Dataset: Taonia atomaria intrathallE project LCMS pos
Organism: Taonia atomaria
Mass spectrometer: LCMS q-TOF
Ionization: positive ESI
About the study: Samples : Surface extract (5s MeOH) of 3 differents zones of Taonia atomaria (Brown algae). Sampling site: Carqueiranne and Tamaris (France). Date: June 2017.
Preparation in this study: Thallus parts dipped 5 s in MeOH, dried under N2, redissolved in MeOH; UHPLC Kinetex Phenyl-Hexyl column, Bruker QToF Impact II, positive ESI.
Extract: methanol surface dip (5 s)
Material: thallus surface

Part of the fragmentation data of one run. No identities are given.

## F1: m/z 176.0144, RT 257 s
106.9917 : 999
125.0023 : 932
116.9759 : 789
97.0076 : 639
148.0183 : 419
78.9967 : 233
176.0136 : 75
152.9972 : 74
130.0071 : 69
72.9861 : 62
88.9812 : 62
143.0128 : 62
120.0239 : 58
134.9868 : 57
158.0031 : 54
63.0018 : 32
139.0175 : 31
86.0176 : 31

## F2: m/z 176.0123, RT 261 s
106.9916 : 999
125.0023 : 963
116.9758 : 829
97.0076 : 606
148.0183 : 449
78.9970 : 242
130.0074 : 102
120.0230 : 100
152.9973 : 97
176.0139 : 81
158.0025 : 77
134.9865 : 65
63.0020 : 54
72.9861 : 51
88.9812 : 48
143.0131 : 35
171.0339 : 33
91.0532 : 27

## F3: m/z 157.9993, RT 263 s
58.0648 : 999
56.9645 : 868
97.0079 : 336
125.0025 : 327
126.9690 : 267
97.9684 : 190
106.9917 : 186
156.0809 : 185
72.0808 : 180
81.0705 : 176
84.9597 : 158
126.0445 : 126
113.9642 : 118
122.0402 : 117
116.0002 : 110
133.9753 : 110
131.9739 : 109
57.0719 : 100

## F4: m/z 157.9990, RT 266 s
56.9645 : 999
58.0650 : 680
148.0173 : 259
97.0076 : 222
84.9597 : 216
106.9918 : 215
131.9741 : 186
156.0797 : 173
125.0026 : 153
123.1134 : 133
134.0112 : 119
120.0249 : 112
126.9677 : 111
81.0690 : 96
91.0572 : 92
97.9694 : 88
113.0264 : 88
98.9843 : 82

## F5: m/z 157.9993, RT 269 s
56.9645 : 999
58.0645 : 901
125.0017 : 434
131.9735 : 285
106.9915 : 214
134.0129 : 202
97.0062 : 196
57.0329 : 157
108.9586 : 140
126.9670 : 137
97.9913 : 129
81.0705 : 120
53.0016 : 117
84.9586 : 112
156.0781 : 111
97.9669 : 109
74.9776 : 104
148.0168 : 101

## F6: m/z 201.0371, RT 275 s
169.0131 : 999
125.0023 : 851
106.9916 : 628
116.9760 : 572
176.0127 : 331
158.0026 : 300
148.0179 : 288
97.0074 : 200
201.0400 : 152
146.9608 : 98
153.9556 : 95
85.0281 : 93
152.9968 : 84
128.9509 : 76
78.9968 : 74
113.0237 : 70
170.0173 : 68
97.9682 : 68

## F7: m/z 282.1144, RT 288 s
171.0285 : 999
113.0229 : 990
143.0337 : 810
115.0389 : 559
159.0658 : 456
141.0183 : 449
85.0285 : 432
171.0648 : 399
156.0405 : 338
215.0547 : 187
81.0692 : 159
99.0434 : 150
235.0241 : 147
145.0499 : 135
169.0139 : 135
75.0439 : 132
144.0370 : 131
231.0497 : 128

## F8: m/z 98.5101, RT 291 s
97.0077 : 999
60.0443 : 131
56.9640 : 92
78.9958 : 89
59.0491 : 69
53.0393 : 68
64.9563 : 50
55.0187 : 40
60.9610 : 39

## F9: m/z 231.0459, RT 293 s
115.0387 : 999
68.9968 : 310
75.0436 : 294
171.0292 : 266
143.0337 : 224
85.0281 : 207
113.0232 : 192
99.0445 : 152
47.0495 : 108
97.9683 : 91
69.0327 : 71
172.0324 : 55
159.9696 : 54
53.0021 : 53
163.9392 : 50
155.0349 : 50
111.0083 : 50
141.9582 : 49

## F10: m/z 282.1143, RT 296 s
171.0289 : 999
113.0236 : 886
159.0651 : 593
171.0652 : 360
85.0284 : 351
143.0336 : 314
115.0388 : 307
141.0180 : 299
156.0414 : 267
187.0601 : 246
215.0542 : 240
75.0442 : 207
201.0389 : 143
127.0383 : 125
155.0357 : 121
235.0237 : 118
183.0278 : 103
172.0318 : 100

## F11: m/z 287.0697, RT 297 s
255.0475 : 999
224.0704 : 768
241.0963 : 658
180.0802 : 382
196.0748 : 262
225.0363 : 258
195.0913 : 232
229.1326 : 220
252.0646 : 219
227.0527 : 189
256.0516 : 146
242.1017 : 134
223.0864 : 133
143.0345 : 127
195.0661 : 126
168.0807 : 125
81.0697 : 114
224.9267 : 107

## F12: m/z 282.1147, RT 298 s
171.0288 : 999
113.0232 : 734
159.0653 : 567
115.0390 : 297
171.0652 : 290
85.0278 : 271
143.0340 : 237
127.0386 : 188
155.0341 : 176
141.0183 : 171
215.0559 : 158
187.0602 : 140
156.0414 : 127
75.0445 : 92
173.0444 : 89
183.0299 : 84
201.0395 : 75
145.0493 : 73

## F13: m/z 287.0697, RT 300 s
224.0708 : 999
255.0473 : 725
241.0979 : 539
252.0650 : 346
180.0806 : 318
168.0803 : 242
214.0869 : 219
287.0737 : 195
225.0752 : 188
270.0759 : 184
242.1018 : 169
195.0917 : 169
196.0770 : 132
206.0603 : 130
227.0524 : 112
256.0498 : 99
213.1035 : 95
182.0600 : 89

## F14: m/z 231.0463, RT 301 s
115.0388 : 999
171.0285 : 363
68.9969 : 350
75.0440 : 281
143.0336 : 246
113.0230 : 215
47.0490 : 116
99.0444 : 114
85.0283 : 109
116.0426 : 74
128.9515 : 40
141.0183 : 36
53.0014 : 32
111.0071 : 30
172.0361 : 30
69.0343 : 29
155.0340 : 26
161.0432 : 23

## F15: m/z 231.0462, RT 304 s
115.0385 : 999
171.0289 : 393
113.0229 : 334
68.9972 : 312
143.0329 : 249
85.0290 : 246
75.0438 : 236
99.0443 : 117
141.0184 : 68
47.0489 : 66
155.0332 : 50
116.0410 : 49
53.0020 : 42
172.0312 : 36
146.9606 : 36
159.9685 : 34
139.0170 : 33
125.0236 : 33

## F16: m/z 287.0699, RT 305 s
255.0477 : 999
287.0733 : 197
227.0522 : 138
256.0497 : 118
195.0288 : 69
170.0963 : 67
85.0295 : 66
107.0846 : 60
241.0979 : 59
225.0389 : 59
195.0658 : 58
216.1003 : 51
195.0931 : 50
75.0435 : 44
93.0688 : 43
213.0342 : 42
224.0697 : 41
228.0547 : 41

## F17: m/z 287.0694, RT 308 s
255.0474 : 999
256.0510 : 231
227.0522 : 155
81.0695 : 71
241.0964 : 61
180.0807 : 60
195.0280 : 58
224.0721 : 54
225.0378 : 44
167.0335 : 43
257.0540 : 43
170.0964 : 42
135.1165 : 40
95.0847 : 38
225.0721 : 38
223.0238 : 37
79.0543 : 36
205.1220 : 35

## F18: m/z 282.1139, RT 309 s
113.0229 : 999
159.0651 : 725
171.0651 : 462
141.0182 : 293
85.0286 : 272
215.0550 : 264
156.0415 : 247
127.0388 : 195
187.0603 : 169
155.0339 : 164
183.0278 : 138
201.0393 : 124
75.0443 : 122
145.0495 : 109
171.0292 : 92
169.0132 : 89
125.0233 : 77
114.0264 : 75

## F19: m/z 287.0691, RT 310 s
255.0477 : 999
224.0712 : 154
227.0511 : 152
287.0725 : 151
107.0852 : 134
241.0952 : 125
216.1007 : 92
125.0235 : 90
93.0701 : 87
256.0496 : 87
81.0687 : 79
224.9284 : 71
95.0856 : 69
165.0535 : 68
184.9690 : 66
210.0908 : 65
71.0853 : 63
165.0125 : 62

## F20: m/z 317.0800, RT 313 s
211.0214 : 999
169.0119 : 145
285.0582 : 144
223.0247 : 96
212.0274 : 91
183.0261 : 90
317.0830 : 79
229.0299 : 78
275.1606 : 77
251.0131 : 71
105.0700 : 64
131.1280 : 63
171.0291 : 61
207.0282 : 61
72.0799 : 56
199.1180 : 56
153.0182 : 54
182.0904 : 54

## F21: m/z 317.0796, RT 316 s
211.0208 : 999
285.0582 : 169
169.0110 : 160
212.0245 : 112
97.0253 : 87
229.0307 : 60
141.0160 : 57
317.0837 : 56
99.0437 : 36
161.0449 : 34
253.0498 : 33
225.0368 : 31
252.0517 : 29
213.0222 : 28
139.0370 : 27
275.1596 : 26
252.9231 : 25
207.0261 : 24

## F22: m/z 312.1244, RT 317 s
171.0287 : 999
143.0337 : 206
115.0383 : 132
231.0500 : 127
172.0320 : 104
217.0700 : 65
245.0654 : 64
99.0442 : 53
186.0524 : 49
201.0761 : 29
199.0241 : 29
75.0437 : 28
217.0344 : 26
144.0371 : 23
105.0542 : 22
155.0337 : 22
161.0446 : 21

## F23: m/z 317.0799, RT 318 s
211.0210 : 999
285.0586 : 146
212.0231 : 121
169.0108 : 102
139.0369 : 78
141.0156 : 73
252.0483 : 65
97.0260 : 46
229.0300 : 44
159.0646 : 40
213.0251 : 38
286.0611 : 37
317.0831 : 36
167.0323 : 31
170.0585 : 26
225.0374 : 25
75.0427 : 24

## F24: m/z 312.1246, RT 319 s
171.0288 : 999
143.0338 : 211
115.0387 : 135
231.0497 : 132
172.0322 : 108
245.0657 : 91
217.0709 : 62
186.0518 : 40
201.0760 : 31
75.0440 : 30
99.0441 : 28
161.0441 : 28
155.0336 : 25
199.0239 : 23
217.0341 : 22
133.0494 : 21

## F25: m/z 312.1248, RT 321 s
171.0289 : 999
143.0340 : 236
115.0389 : 181
231.0502 : 130
172.0326 : 104
245.0658 : 83
217.0705 : 66
186.0523 : 50
75.0442 : 39
201.0756 : 34
161.0444 : 31
133.0496 : 29
155.0337 : 27
199.0242 : 27
99.0440 : 26
144.0376 : 24
105.0544 : 23

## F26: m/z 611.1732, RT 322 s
317.0842 : 999
285.0579 : 349
211.0215 : 182
318.0876 : 140
169.0107 : 84
286.0614 : 37
319.0890 : 28
139.0368 : 25

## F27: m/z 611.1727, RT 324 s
317.0843 : 999
285.0583 : 353
211.0214 : 165
318.0878 : 134
169.0106 : 65
286.0620 : 40
319.0898 : 28
139.0365 : 24

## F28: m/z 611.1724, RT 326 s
317.0843 : 999
285.0580 : 374
211.0210 : 188
318.0878 : 153
169.0105 : 57
286.0611 : 47
319.0899 : 32
139.0367 : 22

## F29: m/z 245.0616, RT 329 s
105.0547 : 999
171.0286 : 574
157.0494 : 523
143.0334 : 349
115.0386 : 347
184.9693 : 327
99.0439 : 295
75.0439 : 249
155.0331 : 141
166.9586 : 127
186.0517 : 114
127.0369 : 105
169.0499 : 85
158.0532 : 84
217.0710 : 82
91.0535 : 73
95.0849 : 71
203.0539 : 71

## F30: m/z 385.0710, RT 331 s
293.0289 : 999
265.0337 : 779
237.0398 : 607
363.2324 : 432
261.0047 : 348
233.0107 : 293
283.0431 : 269
221.0453 : 230
294.0330 : 227
361.2188 : 197
206.0205 : 194
249.0412 : 170
209.0448 : 163
193.0493 : 161
262.0052 : 156
251.0191 : 152
263.0196 : 149
174.0900 : 148

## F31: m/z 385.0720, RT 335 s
293.0287 : 999
265.0344 : 795
261.0021 : 412
237.0389 : 337
283.0445 : 331
209.0439 : 323
205.0131 : 283
363.2318 : 222
221.0455 : 210
249.0399 : 176
294.0327 : 172
193.0496 : 154
266.0418 : 128
233.0063 : 120
262.0063 : 118
263.0102 : 99
279.0512 : 99
295.0445 : 93

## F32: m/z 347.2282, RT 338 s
347.2331 : 999
98.0963 : 720
221.0078 : 270
345.2161 : 262
247.1801 : 137
96.0807 : 117
253.0347 : 110
211.0245 : 78
245.1641 : 62
193.0129 : 54
265.1908 : 52
99.0996 : 49
214.1229 : 37
98.9829 : 32
257.0654 : 32
183.0278 : 31
83.0493 : 30
222.0107 : 29

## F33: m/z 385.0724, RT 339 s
293.0291 : 999
265.0345 : 599
283.0454 : 373
237.0397 : 361
261.0028 : 278
294.0329 : 257
221.0461 : 199
205.0126 : 189
233.0083 : 169
209.0445 : 152
249.0396 : 150
193.0500 : 128
266.0386 : 116
206.0201 : 114
325.0570 : 100
279.0503 : 96
311.0395 : 81
234.0182 : 70

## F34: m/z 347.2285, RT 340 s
345.2170 : 999
347.2326 : 566
98.0962 : 528
245.1648 : 320
221.0077 : 198
247.1804 : 94
214.1224 : 84
246.1677 : 83
253.0349 : 69
96.0805 : 67
211.0228 : 66
202.1227 : 46
193.0128 : 41
265.1911 : 41
99.0995 : 39
183.0289 : 24
257.0663 : 24
209.0444 : 23

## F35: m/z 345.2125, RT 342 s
345.2172 : 999
245.1647 : 325
98.0963 : 200
214.1223 : 78
246.1685 : 52
96.0807 : 39
221.0080 : 36
202.1232 : 31
247.1795 : 18
265.1913 : 18
253.0334 : 15
211.0228 : 12
136.1128 : 12
99.0995 : 11
179.1539 : 11
215.1272 : 9
98.9840 : 9
183.0290 : 8

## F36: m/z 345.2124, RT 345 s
345.2173 : 999
245.1648 : 302
98.0965 : 160
214.1227 : 88
221.0079 : 59
246.1679 : 53
96.0808 : 38
202.1221 : 35
253.0341 : 27
211.0237 : 21
193.0127 : 13
215.1269 : 13
136.1116 : 12
99.1001 : 12
179.1534 : 10
183.0286 : 10
217.1339 : 9
83.0487 : 9

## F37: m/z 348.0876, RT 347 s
221.0082 : 999
345.2176 : 545
346.2208 : 497
253.0344 : 360
211.0238 : 330
245.1655 : 181
193.0131 : 160
183.0286 : 139
98.0961 : 137
246.1685 : 123
222.0117 : 121
257.0657 : 90
286.1808 : 84
214.1229 : 64
209.0438 : 62
254.0383 : 50
215.1265 : 50
98.9838 : 43

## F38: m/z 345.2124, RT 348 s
345.2175 : 999
221.0078 : 334
245.1648 : 264
253.0338 : 134
98.0961 : 99
211.0241 : 94
214.1234 : 68
193.0131 : 48
246.1690 : 45
183.0295 : 39
257.0660 : 38
98.9838 : 36
202.1233 : 34
197.0451 : 26
329.1128 : 26
96.0805 : 24
181.0489 : 21
254.0362 : 15

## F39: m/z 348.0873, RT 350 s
221.0083 : 999
253.0331 : 467
346.2213 : 440
286.1790 : 436
211.0242 : 386
345.2184 : 377
332.1850 : 234
193.0125 : 166
183.0284 : 150
222.0109 : 149
245.1634 : 149
329.1148 : 140
304.1900 : 132
98.0956 : 127
257.0657 : 109
197.0430 : 90
98.9845 : 89
155.0340 : 88

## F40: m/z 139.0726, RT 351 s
97.0285 : 999
69.0332 : 447
98.9838 : 307
56.9650 : 227
57.0340 : 191
118.0349 : 170
91.0533 : 158
121.0652 : 124
139.0763 : 96
71.0490 : 90
55.0544 : 87
84.9611 : 86
96.0437 : 86
87.0049 : 81
97.9687 : 73
93.0700 : 60
102.0333 : 55
114.0220 : 55

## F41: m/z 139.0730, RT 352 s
97.0285 : 999
69.0337 : 429
56.9645 : 402
98.9829 : 329
71.0491 : 322
118.0357 : 259
81.0698 : 202
57.0333 : 175
55.0541 : 150
93.0695 : 114
126.9686 : 100
95.0496 : 91
91.0539 : 82
111.0800 : 71
74.9748 : 70
88.0224 : 70
111.0395 : 70
120.0234 : 68

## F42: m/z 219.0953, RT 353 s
158.0024 : 999
176.0131 : 850
125.0032 : 815
106.9917 : 795
116.9762 : 683
148.0181 : 479
179.1055 : 254
217.1034 : 196
75.0438 : 194
97.0077 : 172
130.0075 : 150
161.0967 : 126
78.9970 : 118
157.0610 : 115
85.0280 : 110
217.0524 : 110
61.0280 : 106
87.0440 : 95

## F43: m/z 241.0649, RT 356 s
58.0652 : 999
81.0700 : 403
180.1107 : 240
123.1174 : 179
127.0327 : 160
95.0854 : 156
197.1173 : 149
184.9689 : 136
162.1014 : 100
198.0402 : 100
121.1014 : 98
133.1002 : 98
60.0807 : 90
84.0806 : 88
69.0699 : 81
93.0692 : 79
194.0460 : 79
198.1228 : 74

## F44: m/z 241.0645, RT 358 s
58.0650 : 999
198.1207 : 222
127.0316 : 221
123.1165 : 186
81.0704 : 170
180.1098 : 159
93.0699 : 157
188.0160 : 153
135.1161 : 141
179.1048 : 123
198.0407 : 112
147.1153 : 102
123.0806 : 97
145.1003 : 96
180.0283 : 89
79.0546 : 88
67.0550 : 83
162.0995 : 83

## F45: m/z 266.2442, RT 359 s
264.2314 : 999
147.1170 : 501
95.0852 : 493
81.0698 : 426
203.1792 : 347
184.9693 : 345
46.0651 : 331
119.0854 : 259
107.0858 : 228
133.1010 : 205
161.1320 : 199
79.0538 : 195
105.0693 : 194
121.1004 : 180
91.0546 : 169
109.1009 : 164
93.0702 : 155
166.9586 : 142

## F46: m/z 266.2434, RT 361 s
264.2314 : 999
184.9687 : 338
46.0649 : 247
147.1170 : 246
95.0854 : 221
81.0696 : 184
93.0698 : 181
203.1790 : 160
119.0854 : 140
109.1008 : 140
161.1319 : 118
166.9591 : 114
201.1625 : 109
135.0804 : 107
91.0539 : 102
105.0690 : 102
135.1163 : 102
145.1007 : 94

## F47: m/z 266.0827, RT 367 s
184.9693 : 999
264.2328 : 480
81.0692 : 417
166.9584 : 409
107.0848 : 353
95.0851 : 345
121.1015 : 215
93.0689 : 213
109.1009 : 206
89.0235 : 200
207.9855 : 198
159.1161 : 191
91.0552 : 188
46.0649 : 187
185.9678 : 187
119.0335 : 179
59.0483 : 173
189.1280 : 172

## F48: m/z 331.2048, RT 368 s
331.2093 : 999
98.9843 : 123
149.0238 : 70
329.1928 : 67
167.0334 : 31
291.1552 : 29
116.9950 : 21
153.0545 : 17
123.1157 : 14
145.1004 : 14
165.0204 : 13
69.0704 : 13
176.0128 : 13
228.0532 : 13
220.0613 : 13
235.0224 : 12
179.0334 : 12
105.0701 : 12

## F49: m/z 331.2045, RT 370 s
331.2081 : 999
98.9838 : 140
149.0224 : 58
329.1939 : 23
169.0135 : 22
71.0483 : 20
291.1545 : 18
69.0693 : 15
143.0848 : 14
163.0369 : 14
58.0647 : 13
221.0077 : 12
161.0932 : 12
62.9829 : 12
133.1012 : 11
99.0070 : 11
211.0605 : 9
116.9945 : 9

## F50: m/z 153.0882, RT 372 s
87.0042 : 999
96.0096 : 937
110.0192 : 881
106.0148 : 760
113.9632 : 758
97.0090 : 647
55.0539 : 633
88.0042 : 608
111.0436 : 485
131.9737 : 420
89.0018 : 397
107.0122 : 360
111.0205 : 354
72.9367 : 281
126.9680 : 248
120.0248 : 220
99.0133 : 199
57.0327 : 199

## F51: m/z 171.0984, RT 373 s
148.0180 : 999
97.0076 : 937
111.0434 : 876
130.0078 : 729
120.0234 : 586
78.9968 : 445
128.9502 : 419
88.9817 : 409
150.0145 : 396
122.0194 : 385
146.9613 : 312
86.0177 : 288
55.0537 : 257
132.0025 : 184
88.0139 : 150
145.0355 : 150
72.0437 : 150
57.0326 : 142

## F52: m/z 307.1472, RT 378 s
307.1498 : 999
59.0486 : 224
121.1012 : 140
69.0698 : 121
93.0694 : 120
119.0848 : 120
101.0592 : 115
264.2323 : 102
267.0477 : 101
133.1028 : 95
267.1211 : 86
95.0849 : 81
153.0539 : 81
193.0481 : 81
184.8831 : 78
72.0430 : 75
202.8992 : 75
258.0155 : 72

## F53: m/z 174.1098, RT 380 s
125.0023 : 999
106.9919 : 891
116.9761 : 628
97.0075 : 526
148.0185 : 411
78.9970 : 176
71.0852 : 137
150.0139 : 114
120.0240 : 100
122.0192 : 91
130.0075 : 85
132.0031 : 77
88.9816 : 76
69.0703 : 71
158.0029 : 68
134.9863 : 67
109.1009 : 54
88.0132 : 53

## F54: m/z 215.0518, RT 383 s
183.0283 : 999
176.0126 : 271
106.9916 : 253
158.0022 : 236
116.9758 : 231
125.0024 : 210
184.0319 : 77
148.0172 : 69
69.0694 : 56
99.0436 : 45
131.9292 : 42
97.0076 : 41
138.9906 : 31
169.9474 : 29
167.9510 : 29
127.0379 : 28
158.0759 : 26
113.0219 : 26

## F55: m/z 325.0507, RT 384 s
225.0397 : 999
98.9842 : 381
210.0151 : 252
59.0489 : 158
311.0396 : 139
193.0490 : 136
179.0344 : 93
149.1322 : 72
151.0383 : 61
84.0809 : 59
251.0216 : 59
284.2953 : 58
237.0391 : 57
166.9955 : 53
95.0858 : 52
97.1029 : 51
107.0860 : 50
266.0389 : 50

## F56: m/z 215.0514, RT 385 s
183.0282 : 999
106.9914 : 113
125.0017 : 113
176.0135 : 104
158.0026 : 102
184.0313 : 98
116.9762 : 75
148.0177 : 40
99.0437 : 38
97.0072 : 26
84.9592 : 23
131.9281 : 20

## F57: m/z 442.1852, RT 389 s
424.1800 : 999
426.1773 : 601
388.2035 : 392
442.1912 : 286
425.1822 : 243
136.1113 : 214
390.2015 : 126
389.2070 : 124
427.1813 : 114
352.2263 : 80
193.0770 : 53
157.1027 : 53
153.0462 : 53
215.0556 : 44
93.0698 : 42
308.2358 : 38
117.0701 : 38
95.0860 : 37

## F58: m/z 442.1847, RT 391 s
424.1803 : 999
426.1766 : 521
388.2033 : 420
442.1902 : 359
245.1645 : 266
425.1830 : 221
363.2278 : 195
263.1754 : 186
136.1115 : 184
345.2166 : 149
98.0967 : 132
427.1794 : 130
389.2071 : 111
390.2025 : 83
440.2791 : 67
352.2249 : 58
81.0695 : 49
308.2376 : 49

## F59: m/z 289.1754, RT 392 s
233.1162 : 999
69.0344 : 459
107.0852 : 387
213.0388 : 320
147.0804 : 293
81.0686 : 287
109.0998 : 277
173.0958 : 243
159.1160 : 238
271.1696 : 223
95.0491 : 222
95.0854 : 205
145.1006 : 191
143.0872 : 185
203.1064 : 185
119.0852 : 179
163.1111 : 174
215.1048 : 169

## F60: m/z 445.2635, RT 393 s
445.2692 : 999
245.1649 : 336
363.2271 : 263
98.0959 : 199
263.1751 : 171
345.2169 : 162
83.0490 : 120
364.2309 : 77
246.1680 : 65
281.1853 : 57
426.1759 : 48
346.2190 : 38
264.1770 : 37
388.2026 : 33
214.1231 : 28
202.1205 : 26
96.0806 : 22
55.0540 : 21
